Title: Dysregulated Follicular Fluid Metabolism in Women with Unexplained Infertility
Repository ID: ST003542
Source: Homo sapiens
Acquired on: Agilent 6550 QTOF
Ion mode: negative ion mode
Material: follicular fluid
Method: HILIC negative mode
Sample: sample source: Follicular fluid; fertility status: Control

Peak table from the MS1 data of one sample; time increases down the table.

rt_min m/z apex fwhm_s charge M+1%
5.75 373.8959 1.5e3 44 - -
5.75 663.0178 1.1e3 43 - -
5.75 767.0199 1.1e3 46 - -
5.75 746.0337 9.5e2 15 - -
5.75 846.0295 9.2e2 42 - -
5.75 453.0009 9.0e2 8 - -
5.75 820.0260 7.7e2 6 - -
5.75 760.0327 7.5e2 12 - -
5.75 184.8720 7.1e2 13 - -
5.77 259.8104 1.3e3 22 - -
5.77 771.0161 1.1e3 23 - -
5.77 657.0256 9.6e2 18 - -
5.77 635.0225 8.9e2 10 - -
5.77 416.9954 8.9e2 16 - -
5.77 637.0144 8.6e2 22 - -
5.77 758.0295 8.3e2 11 - -
5.80 761.0256 9.8e2 53 - -
5.80 311.0027 9.8e2 9 - -
5.80 850.0238 9.8e2 25 - -
5.80 972.0370 8.1e2 12 - -
5.80 381.0069 8.0e2 22 - -
5.80 463.0089 7.8e2 20 - -
5.82 171.0153 9.3e2 12 - -
5.82 231.0262 9.1e2 14 - -
5.82 503.0040 8.5e2 8 - -
5.82 457.0073 8.0e2 19 - -
5.82 692.0259 7.8e2 34 - -
5.82 140.9919 7.3e2 22 - -
5.85 745.0178 1.1e3 40 - -
5.85 679.0154 8.8e2 13 - -
5.85 581.0166 8.7e2 18 - -
5.85 852.0262 8.6e2 18 - -
5.85 426.9966 7.3e2 33 - -
5.90 611.0240 1.2e3 19 - -
5.90 827.0326 1.1e3 59 - -
5.90 901.0246 1.1e3 14 1 82
5.90 833.0210 9.8e2 7 - -
5.90 681.0247 9.3e2 22 - -
5.90 699.0148 9.2e2 41 - -
5.90 742.0245 7.6e2 16 - -
5.92 116.9927 1.3e3 48 - -
5.92 834.0290 9.9e2 27 - -
5.92 838.0386 8.7e2 7 - -
5.92 362.1303 6.7e2 7 - -
5.94 943.0290 1.3e3 22 - -
5.94 959.0368 1.1e3 31 1 83
5.94 854.0341 1.0e3 34 - -
5.94 882.0311 9.8e2 28 - -
5.94 822.0277 9.4e2 28 - -
5.94 747.5459 9.4e2 31 - -
5.94 485.0076 8.5e2 24 - -
5.94 786.0288 8.0e2 16 - -
5.94 417.0007 7.6e2 19 - -
5.94 563.0123 6.7e2 9 - -
5.97 913.0360 1.2e3 31 1 92
5.97 677.0260 9.6e2 16 - -
5.97 986.0444 9.5e2 36 - -
5.97 709.0303 9.0e2 28 - -
5.97 738.0266 8.6e2 37 - -
5.97 348.9991 7.9e2 19 - -
5.97 553.0132 7.7e2 33 - -
5.97 720.0238 7.3e2 19 - -
6.02 991.0430 1.4e3 29 - -
6.02 953.0398 1.3e3 34 - -
6.02 765.0213 1.3e3 60 - -
6.02 911.0369 1.2e3 39 - -
6.02 916.0343 1.1e3 37 - -
6.02 743.0210 1.0e3 35 - -
6.02 225.0002 1.0e3 124 - -
6.02 938.0415 1.0e3 37 - -
6.02 812.0332 9.9e2 27 - -
6.02 877.0226 9.9e2 16 - -
6.02 968.0443 9.8e2 35 - -
6.02 233.0177 9.8e2 23 - -
6.02 713.0124 9.5e2 26 - -
6.02 719.0285 9.4e2 35 - -
6.02 900.0402 9.0e2 36 - -
6.02 297.0120 8.7e2 16 - -
6.02 137.0271 8.4e2 16 - -
6.02 774.0214 7.8e2 13 - -
6.02 583.0142 6.2e2 18 - -
6.08 935.0342 1.3e3 31 - -
6.08 891.0225 1.3e3 14 - -
6.08 972.0461 1.2e3 25 - -
6.08 981.0308 1.2e3 22 1 91
6.08 885.0222 1.1e3 36 - -
6.08 823.0207 1.0e3 25 1 73
6.08 876.0305 1.0e3 31 - -
6.08 836.0368 9.8e2 25 - -
6.08 267.0044 9.8e2 14 - -
6.08 922.0382 9.6e2 31 - -
6.08 930.0414 9.5e2 49 - -
6.08 753.0144 9.5e2 33 - -
6.08 721.0175 9.4e2 41 - -
6.08 976.0426 8.7e2 29 - -
6.08 595.0176 7.9e2 21 - -
6.08 717.0154 7.6e2 37 - -
6.08 754.0334 7.5e2 21 - -
6.08 469.0102 7.2e2 19 - -
6.11 154.9925 1.5e3 44 - -
